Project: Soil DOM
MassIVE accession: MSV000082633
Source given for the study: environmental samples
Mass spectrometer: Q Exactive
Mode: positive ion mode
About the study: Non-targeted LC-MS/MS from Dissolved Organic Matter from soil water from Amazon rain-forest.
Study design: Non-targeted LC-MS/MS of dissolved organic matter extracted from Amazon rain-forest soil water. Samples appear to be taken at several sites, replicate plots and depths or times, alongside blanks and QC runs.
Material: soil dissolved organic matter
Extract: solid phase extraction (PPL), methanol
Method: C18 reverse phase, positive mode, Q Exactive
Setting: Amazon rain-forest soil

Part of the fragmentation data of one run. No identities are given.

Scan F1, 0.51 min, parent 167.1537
           mass/charge relative abundance (%)
                84.959                    100
               102.970                     25
               120.980                     14
               125.964                      1
               125.986                      3
               138.991                      2
               139.122                      2
               143.996                      7
               167.154                     71

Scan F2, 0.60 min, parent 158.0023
           mass/charge relative abundance (%)
                75.935                      2
                78.997                     11
                88.952                      2
                93.946                      1
                97.007                     45
               106.991                     57
               111.968                      6
               116.961                      4
               120.023                      1
               125.002                    100
               129.978                      3
               130.007                      2
               134.972                      3
               148.018                      3
               158.002                      3

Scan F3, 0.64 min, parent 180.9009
           mass/charge relative abundance (%)
                80.948                      2
                88.952                      3
                96.995                      3
                97.994                      1
               111.968                     11
               116.972                      2
               120.047                      1
               127.988                      1
               129.978                      5
               136.994                      1
               139.923                      1
               139.963                      4
               139.986                      1
               145.078                      4
               146.063                     11
               151.974                      1
               152.906                     18
               154.907                     10
               157.973                      4
               163.088                      1
               164.073                     11
               167.893                     19
               180.901                    100

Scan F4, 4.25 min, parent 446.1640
           mass/charge relative abundance (%)
               109.064                     31
               111.044                     31
               135.080                     31
               147.080                     29
               159.080                     29
               163.075                     32
               167.070                     41
               173.095                     30
               175.075                     33
               187.111                     33
               205.086                     31
               207.101                     31
               217.085                     30
               221.080                     32
               263.091                     29
               273.111                     30
               287.090                     38
               291.085                     31
               301.106                     30
               301.142                     47
               305.099                     40
               305.137                     32
               319.116                     41
               323.112                     30
               347.112                     54
               347.148                     54
               351.105                     37
               365.121                     77
               365.159                     37
               375.144                     46
               379.098                     48
               383.132                     40
               393.108                     70
               393.161                     59
               411.121                    100
               411.168                     35

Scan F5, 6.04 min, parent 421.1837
           mass/charge relative abundance (%)
                95.085                     35
                97.064                     36
               105.069                     38
               107.085                     35
               109.065                     56
               119.085                     38
               121.064                     38
               123.080                     49
               125.059                     43
               135.080                     48
               137.059                     37
               145.101                     38
               147.080                     36
               149.095                     41
               151.075                     46
               159.080                     36
               161.096                     39
               173.095                     50
               215.107                     41
               227.105                     39
               229.122                     34
               255.136                     49
               281.152                     34
               283.131                     38
               299.162                     35
               311.125                     45
               325.142                     34
               327.157                     34
               329.138                     35
               339.157                     36
               343.151                     59
               357.169                     52
               375.178                     45
               385.162                     51
               389.157                     35
               403.175                    100

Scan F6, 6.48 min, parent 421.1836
           mass/charge relative abundance (%)
                83.049                     33
               107.085                     58
               109.064                     74
               121.101                     32
               123.080                     91
               135.080                     59
               137.059                     33
               149.060                     32
               157.100                     54
               159.080                     50
               159.115                     43
               161.096                     50
               163.111                     33
               167.069                     51
               169.101                     91
               173.096                     74
               175.111                     32
               177.090                     61
               181.100                     37
               185.095                     33
               199.111                     32
               213.127                     59
               237.126                     34
               297.113                     32
               297.147                     77
               311.126                     57
               315.158                     51
               325.141                     70
               339.157                     50
               343.153                     79
               357.167                     33
               371.146                     32
               375.179                     89
               385.201                     61
               403.169                    100
               403.215                     60

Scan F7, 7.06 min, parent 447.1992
           mass/charge relative abundance (%)
                95.085                     20
               107.085                     17
               109.064                      9
               119.085                     10
               121.065                      9
               123.080                     21
               125.059                     11
               133.101                     18
               135.080                     21
               137.059                     11
               145.100                     10
               147.116                     11
               149.096                     22
               151.075                     10
               157.101                     10
               159.117                     23
               161.096                     19
               163.075                     10
               171.116                     10
               175.111                     20
               177.091                     11
               189.090                     21
               201.091                     16
               213.126                     11
               215.106                      9
               217.122                     17
               255.137                      9
               351.159                     11
               355.191                      9
               365.174                      9
               369.167                     18
               387.179                     10
               411.217                     19
               429.187                     26
               429.234                     13
               447.204                    100

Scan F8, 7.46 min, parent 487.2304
           mass/charge relative abundance (%)
                81.070                     38
                83.049                     39
                95.085                     51
                97.064                     43
               107.085                     91
               109.064                    100
               109.101                     48
               119.085                     96
               121.100                     50
               133.101                     47
               135.080                     89
               135.116                     40
               151.075                     42
               157.100                     47
               159.116                     91
               161.095                     49
               163.075                     41
               163.111                     43
               169.100                     50
               171.116                     44
               173.131                     67
               175.111                     55
               185.131                     48
               187.111                     52
               189.127                     94
               191.106                     45
               199.111                     53
               211.111                     53
               215.106                     54
               217.121                     40
               219.101                     48
               267.137                     41
               409.198                     44
               441.220                     42
               451.248                     49
               455.203                     95

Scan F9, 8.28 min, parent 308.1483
           mass/charge relative abundance (%)
               116.052                     40
               137.041                      2
               172.115                     32
               204.087                      2
               308.148                    100

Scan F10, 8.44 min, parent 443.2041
           mass/charge relative abundance (%)
                91.911                      7
                93.070                      7
                95.085                      9
               105.070                      7
               107.085                      9
               109.065                      6
               119.085                      6
               121.101                      9
               125.059                      6
               133.100                      6
               135.080                      8
               145.101                      7
               159.116                      8
               161.096                      7
               166.137                      5
               171.116                      8
               173.096                     10
               173.132                      6
               175.074                      8
               177.090                      8
               185.095                      7
               189.091                      6
               201.091                      8
               201.126                      6
               213.091                      7
               217.123                      8
               219.101                     10
               225.126                      6
               229.121                      6
               233.153                      6
               267.136                      8
               279.172                      5
               307.131                      5
               323.161                      7
               425.234                      9
               443.199                    100

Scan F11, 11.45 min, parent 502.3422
           mass/charge relative abundance (%)
               289.097                      8
               345.160                     30
               401.222                    100
               457.285                     50

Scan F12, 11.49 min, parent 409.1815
           mass/charge relative abundance (%)
                76.537                      2
               116.052                     74
               118.748                      2
               146.275                      2
               172.115                    100
               204.087                     25
               248.603                      2

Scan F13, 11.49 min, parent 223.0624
           mass/charge relative abundance (%)
                92.951                      5
               103.129                      5
               124.998                      5
               158.971                      9
               223.063                    100

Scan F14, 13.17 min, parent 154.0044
           mass/charge relative abundance (%)
                89.002                     48
                89.962                      4
                90.000                     42
                90.019                      6
                98.007                     24
                99.006                     36
               101.011                    100
               109.076                      4
               110.016                     28
               111.968                      7
               112.018                      8
               112.966                     16
               112.978                      7
               113.016                     25
               117.959                     12
               118.959                      3
               119.957                     21
               130.966                      4
               130.976                      3
               130.988                     21
               135.969                      7
               137.967                     13
               142.973                      5
               148.977                      7
